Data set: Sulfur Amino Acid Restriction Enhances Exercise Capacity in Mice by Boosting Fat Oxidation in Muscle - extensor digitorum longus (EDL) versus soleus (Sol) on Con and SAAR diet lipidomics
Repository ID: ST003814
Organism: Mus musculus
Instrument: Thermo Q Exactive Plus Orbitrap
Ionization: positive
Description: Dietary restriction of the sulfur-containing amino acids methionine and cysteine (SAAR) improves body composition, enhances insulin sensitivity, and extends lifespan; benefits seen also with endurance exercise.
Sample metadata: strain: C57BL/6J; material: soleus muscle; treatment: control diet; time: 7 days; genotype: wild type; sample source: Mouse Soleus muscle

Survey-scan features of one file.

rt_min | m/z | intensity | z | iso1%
17.33 | 808.665 | 5.4e5 | 1 | 53
17.33 | 794.649 | 3.9e5 | - | -
17.33 | 894.691 | 3.6e5 | - | -
17.33 | 620.634 | 3.5e5 | - | -
17.33 | 910.703 | 3.5e5 | - | -
17.35 | 924.719 | 1.7e6 | 1 | 49
17.35 | 692.617 | 9.8e5 | 1 | 41
17.35 | 938.734 | 8.0e5 | 1 | 88
17.35 | 854.641 | 7.6e5 | 1 | 62
17.35 | 571.354 | 6.5e5 | - | -
17.35 | 898.726 | 6.4e5 | 1 | 56
17.35 | 665.598 | 5.7e5 | - | -
17.37 | 939.766 | 1.1e6 | 1 | 42
17.37 | 806.686 | 6.9e5 | 1 | 47
17.37 | 654.603 | 6.3e5 | 1 | 50
17.37 | 953.740 | 4.5e5 | - | -
17.37 | 551.539 | 3.9e5 | - | -
17.37 | 800.675 | 3.8e5 | - | -
17.40 | 830.663 | 1.6e6 | 1 | 51
17.40 | 890.743 | 1.4e6 | 1 | 66
17.40 | 938.765 | 1.1e6 | - | -
17.40 | 942.774 | 5.0e5 | 1 | 80
17.40 | 857.683 | 4.3e5 | - | -
17.42 | 778.655 | 1.7e6 | 1 | 53
17.42 | 409.330 | 1.3e6 | - | -
17.42 | 748.644 | 1.1e6 | 1 | 53
17.42 | 984.822 | 8.3e5 | 1 | 75
17.42 | 972.822 | 6.6e5 | 1 | 63
17.42 | 565.602 | 4.5e5 | - | -
17.42 | 794.619 | 4.0e5 | - | -
17.42 | 820.665 | 3.6e5 | - | -
17.42 | 871.739 | 3.5e5 | - | -
17.44 | 711.551 | 3.0e6 | 1 | 44
17.44 | 933.714 | 1.6e6 | 1 | 59
17.44 | 771.623 | 1.3e6 | 1 | 52
17.44 | 747.624 | 1.3e6 | 1 | 38
17.44 | 601.519 | 1.2e6 | 1 | 51
17.44 | 490.461 | 6.8e5 | - | -
17.44 | 638.644 | 4.4e5 | - | -
17.44 | 689.571 | 3.9e5 | - | -
